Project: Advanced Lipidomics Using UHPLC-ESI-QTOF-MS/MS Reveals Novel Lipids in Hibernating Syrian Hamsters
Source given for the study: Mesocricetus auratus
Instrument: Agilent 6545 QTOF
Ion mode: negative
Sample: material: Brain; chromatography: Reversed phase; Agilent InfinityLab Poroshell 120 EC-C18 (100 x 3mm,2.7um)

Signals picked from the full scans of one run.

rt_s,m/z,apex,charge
40,255.232,1.3e4,1
40,325.065,4.4e3,1
41,303.083,1.0e5,1
41,285.073,5.4e4,1
41,96.009,4.9e3,-
41,195.992,9.4e3,-
41,500.082,7.5e3,1
42,174.041,7.3e4,-
42,130.051,3.3e4,-
42,94.981,7.7e3,-
42,188.057,5.6e3,-
43,128.035,1.0e5,1
43,122.969,8.4e4,-
43,187.072,6.9e4,-
43,152.002,5.3e4,-
43,100.968,3.2e4,-
43,146.046,1.6e4,-
43,115.004,1.4e4,-
43,79.957,1.3e4,-
43,102.056,1.3e4,-
43,133.014,1.1e4,-
43,259.021,7.8e3,-
43,185.022,7.5e3,-
43,78.959,6.9e3,-
43,85.029,6.6e3,-
43,111.045,6.3e3,-
43,131.035,5.5e3,-
43,218.994,5.2e3,-
43,117.019,5.1e3,-
43,105.019,5.0e3,-
43,129.019,5.0e3,-
43,203.092,4.6e3,-
43,144.067,4.4e3,-
43,87.045,4.4e3,-
43,161.045,4.4e3,-
43,231.087,4.3e3,-
43,115.040,4.3e3,-
43,110.984,4.1e3,-
44,132.030,1.1e4,-
44,955.971,1.1e4,1
44,87.009,4.7e3,-
44,113.024,4.4e3,-
45,89.025,1.5e5,1
45,118.993,7.8e4,-
45,162.982,3.8e4,-
45,179.056,3.7e4,-
45,88.041,3.0e4,-
45,124.007,2.9e4,-
45,112.986,1.3e4,-
45,267.075,5.6e3,-
45,1083.896,5.6e3,-
45,1081.899,5.5e3,-
45,172.025,5.2e3,-
45,1083.983,5.0e3,-
45,356.114,4.2e3,-
46,141.017,3.8e4,-
46,145.062,3.5e4,1
46,59.014,1.5e4,-
46,156.991,8.9e3,-
46,114.056,7.2e3,-
46,112.051,6.2e3,-
47,189.113,2.3e4,1
47,111.020,1.7e4,-
47,145.087,1.3e4,1
47,118.051,1.0e4,-
47,151.026,1.0e4,-
47,104.035,9.9e3,-
47,127.051,4.3e3,-
47,200.129,4.0e3,-
48,169.086,1.4e4,1
48,171.102,1.3e4,-
48,130.087,1.2e4,-
48,125.097,1.2e4,-
48,195.102,8.7e3,1
48,164.071,6.7e3,-
48,228.124,5.2e3,-
48,159.102,4.7e3,-
48,99.081,4.6e3,-
49,381.191,1.6e4,1
49,365.196,1.1e4,1
49,85.008,6.5e3,-
49,383.207,5.8e3,1
49,363.181,5.4e3,1
51,135.031,1.6e4,1
51,173.118,1.2e4,-
51,185.118,1.1e4,-
51,291.146,7.0e3,-
51,367.212,6.7e3,1
51,347.186,4.5e3,1
52,197.118,6.1e3,1
52,229.144,4.3e3,-
53,187.134,1.6e4,-
53,351.217,1.3e4,1
53,349.202,8.2e3,1
53,287.150,7.1e3,-
53,138.019,6.8e3,-
53,353.233,4.6e3,1
54,211.134,2.0e4,-
54,307.191,1.1e4,1
54,207.102,8.5e3,1
54,225.113,7.3e3,-
54,167.143,6.7e3,-
54,183.102,6.1e3,-
54,293.175,6.1e3,-
54,325.201,5.1e3,1
55,329.233,1.8e4,1
55,345.228,9.3e3,1
55,281.175,4.6e3,1
56,143.107,6.6e3,-
56,327.217,8.3e3,1
56,237.149,5.7e3,-
56,295.191,4.2e3,1
59,179.071,8.8e3,-
59,333.207,7.1e3,1
59,335.222,6.0e3,1
59,309.207,9.3e4,1
59,313.238,4.9e4,1
59,311.223,4.8e4,1
59,157.123,2.4e4,1
59,299.222,5.0e3,-
59,291.197,4.0e3,1
61,133.014,5.6e3,-
63,269.212,1.7e4,1
63,267.196,1.2e4,1
64,473.218,1.1e4,1
67,171.139,4.3e3,1
68,299.222,4.1e3,1
68,283.228,1.8e4,1
69,281.212,1.1e4,1
69,445.296,8.1e3,-
69,293.212,1.8e4,1
73,494.288,4.5e3,1
75,283.228,1.1e4,1
75,265.147,3.9e3,1
75,297.244,2.2e5,1
81,313.238,5.9e4,1
82,297.244,2.9e5,1
82,295.228,2.0e5,1
85,267.196,5.3e3,1
89,199.170,2.3e4,1
92,445.296,3.1e4,1
93,257.212,4.4e3,1
94,269.212,1.3e4,1
97,429.299,5.5e3,1
98,537.283,5.3e3,1
98,431.301,4.5e3,-
101,122.969,1.6e4,-
101,445.296,6.8e3,1
101,341.269,3.9e3,1
103,297.243,4.9e4,1
103,269.212,9.1e3,1
103,283.228,6.4e3,1
104,325.275,9.7e3,1
105,323.259,7.7e3,-
106,213.186,6.4e3,1
107,431.316,1.3e4,-
111,449.327,1.0e4,1
111,271.228,1.4e4,1
111,608.356,4.7e3,1
114,295.227,2.3e4,1
115,100.968,1.5e4,-
118,552.294,5.1e3,1
123,297.243,3.0e4,1
125,713.351,4.8e3,1
126,449.326,6.2e3,1
130,227.201,9.9e4,1
131,624.315,9.1e3,1
131,506.288,4.1e3,1
133,520.304,6.9e3,1
136,285.243,4.5e3,1
138,297.243,1.5e4,1
143,253.217,2.1e5,1
143,423.251,3.0e4,1
143,565.314,7.0e3,1
144,327.233,1.4e4,1
144,449.267,8.9e3,1
144,554.345,6.5e3,1
146,313.238,5.7e3,1
149,241.217,1.0e4,1
150,452.278,5.4e3,1
150,297.243,1.2e4,1
151,394.295,4.1e3,1
152,437.267,7.3e3,1
152,361.259,4.5e3,-
152,449.267,1.9e4,1
154,398.265,4.4e3,-
155,303.233,5.6e4,1
155,580.361,4.2e3,1
156,554.346,3.0e4,1
156,241.217,9.1e4,1
156,636.350,4.1e3,1
158,443.301,7.6e3,1
160,361.259,2.0e4,1
160,59.014,1.4e4,1
160,279.233,5.5e4,1
160,227.201,7.4e3,-
161,463.282,6.1e3,1
161,299.259,1.7e4,1
161,478.294,3.5e4,1
161,447.311,1.5e4,1
161,452.278,1.5e4,1
161,560.297,4.0e3,1
165,390.268,4.1e3,-
166,580.361,9.2e3,1
168,594.341,1.3e4,1
168,580.325,1.2e4,1
168,469.316,5.4e3,1
169,370.296,5.8e3,-
170,267.233,2.0e5,1
171,599.319,6.8e3,1
171,478.293,1.5e4,1
174,524.299,8.5e3,1
180,305.248,6.0e3,1
183,368.316,4.6e3,1
184,255.235,2.6e6,1
184,337.236,2.0e4,1
184,511.473,1.3e4,1
184,419.239,4.9e3,1
190,358.296,1.8e4,1
190,59.014,4.9e3,-
190,371.280,4.4e3,1
192,451.283,2.7e4,1
194,545.369,4.1e3,1
196,281.251,2.9e6,1
196,363.251,2.3e4,1
196,563.504,1.9e4,1
196,341.269,8.1e3,1
196,445.254,6.8e3,1
196,379.231,5.7e3,1
196,585.486,4.5e3,1
197,471.333,4.3e3,1
198,331.264,7.1e3,1
199,431.316,1.3e4,1
200,465.301,7.8e3,-
202,384.312,3.6e4,1
202,457.317,4.8e3,-
204,389.292,3.2e5,1
204,59.014,6.0e4,1
204,349.275,7.8e3,1
204,611.525,4.0e3,1
204,365.246,5.0e3,1
205,269.248,3.3e4,1
207,582.377,1.1e4,1
208,517.335,6.1e3,-
208,471.333,4.1e4,1
208,506.325,2.3e4,1
209,534.327,4.3e3,1
211,291.199,4.8e3,1
212,389.292,1.3e6,1
212,59.014,3.6e5,1
212,269.248,1.1e5,1
212,255.233,1.0e5,-
212,349.275,2.9e4,1
212,365.246,1.3e4,1
212,375.272,7.8e3,1
212,599.525,5.9e3,1
212,397.274,5.9e3,-
212,277.184,5.7e3,1
212,562.312,5.1e3,-
213,480.310,4.8e4,1
213,325.184,5.2e3,1
214,415.306,7.1e3,1
214,475.342,4.5e3,-
216,307.264,2.8e4,1
217,373.307,4.3e3,1
218,506.325,6.0e3,1
219,491.337,6.7e3,1
221,415.307,3.4e4,1
222,295.264,2.5e4,1
223,242.176,9.7e3,-
224,493.352,4.5e3,1
229,403.306,1.2e4,1
230,475.342,7.5e3,1
233,464.314,6.2e3,-
234,157.123,5.1e3,-
235,242.176,1.1e4,1
236,403.306,4.5e4,1
236,59.014,1.4e4,1
237,627.556,6.3e3,1
238,381.247,5.2e3,1
238,365.267,2.7e4,1
238,447.270,7.9e3,1
238,589.517,5.1e3,1
239,283.267,2.8e6,1
239,567.535,1.3e4,1
239,691.553,4.6e3,-
240,433.332,6.9e3,1
240,495.368,6.8e3,1
240,587.379,4.4e3,1
240,717.603,4.3e3,1
240,493.353,1.0e4,1
241,387.323,1.1e4,1
241,386.327,5.7e3,-
243,373.295,4.6e3,1
244,413.306,7.7e3,1
245,309.281,7.3e5,1
246,391.283,4.2e3,1
249,98.972,1.7e4,-
249,83.025,4.0e3,-
249,399.311,1.8e4,1
251,393.278,2.4e4,1
251,641.572,9.2e3,-
252,417.323,1.1e6,1
252,59.014,1.1e5,1
252,377.307,1.4e4,1
252,613.541,5.1e3,1
252,642.575,4.0e3,-
255,475.343,4.3e4,1
255,493.353,1.6e4,1
255,940.000,1.0e4,-
256,443.337,7.0e3,-
256,477.356,6.2e3,-
258,377.307,2.3e4,1
258,451.302,4.3e3,1
258,335.295,7.6e3,1
259,417.325,2.7e6,1
259,59.014,7.1e5,1
259,393.278,6.3e4,1
259,403.304,1.5e4,1
259,122.969,1.4e4,-
259,425.305,1.2e4,1
259,325.183,1.0e4,1
259,311.168,9.8e3,1
259,723.595,9.1e3,1
259,339.199,7.1e3,1
259,423.310,6.6e3,-
259,441.264,6.5e3,1
259,613.541,5.7e3,1
260,305.215,7.9e3,-
260,141.017,7.8e3,1
260,641.572,7.2e3,1
261,277.184,1.1e4,1
261,291.199,9.1e3,1
261,431.317,7.0e3,1
263,467.303,1.5e4,1
264,297.279,2.8e4,1
264,401.337,5.2e3,1
264,443.337,2.2e4,1
264,495.368,5.6e3,1
265,465.307,7.4e3,1
266,100.933,1.2e4,-
266,510.342,6.8e3,-
266,511.340,1.6e4,1
266,459.326,6.9e3,-
266,409.277,4.6e3,-
268,323.295,7.8e3,1
270,310.274,6.4e3,-
275,477.358,9.0e3,1
276,703.490,4.1e3,1
281,431.337,1.6e4,1
286,719.486,4.0e3,1
287,311.296,8.8e4,1
287,703.491,4.8e3,1
287,401.327,7.8e3,1
292,337.311,1.2e5,1
296,445.353,2.4e4,1
296,834.586,1.0e4,1
301,920.612,4.4e3,1
301,477.358,4.1e3,1
302,1074.519,6.6e3,1
302,654.530,5.9e3,-
302,1063.026,9.1e3,2
302,657.505,4.7e3,1
302,638.536,7.0e3,-
302,1074.017,5.8e3,1
303,363.326,7.5e3,1
305,405.338,4.4e3,1
305,445.354,2.1e5,1
305,421.308,5.6e3,1
306,59.014,2.5e4,1
309,636.520,4.2e3,1
309,471.369,7.9e3,1
310,850.581,1.3e4,-
311,834.586,1.2e4,1
311,851.584,6.3e3,-
315,98.972,2.1e4,-
315,325.311,1.1e4,1
317,78.966,5.2e3,-
317,112.986,4.2e3,-
319,351.326,1.9e4,1
322,940.000,1.1e4,-
325,468.282,4.0e3,-
325,928.470,4.1e3,2
326,61.989,4.8e3,-
331,917.479,1.1e4,2
334,778.514,6.2e3,1
345,804.529,7.0e3,1
348,339.326,2.9e4,1
352,365.342,2.4e4,1
357,119.036,5.4e3,1
360,857.518,8.0e3,-
368,473.384,1.8e4,1
371,1544.867,7.8e3,1
381,824.544,5.7e3,-
382,822.541,4.4e4,1
386,353.342,8.7e3,1
388,733.481,1.0e4,1
395,659.465,1.4e4,1
396,806.547,1.3e5,1
402,709.481,1.4e4,1
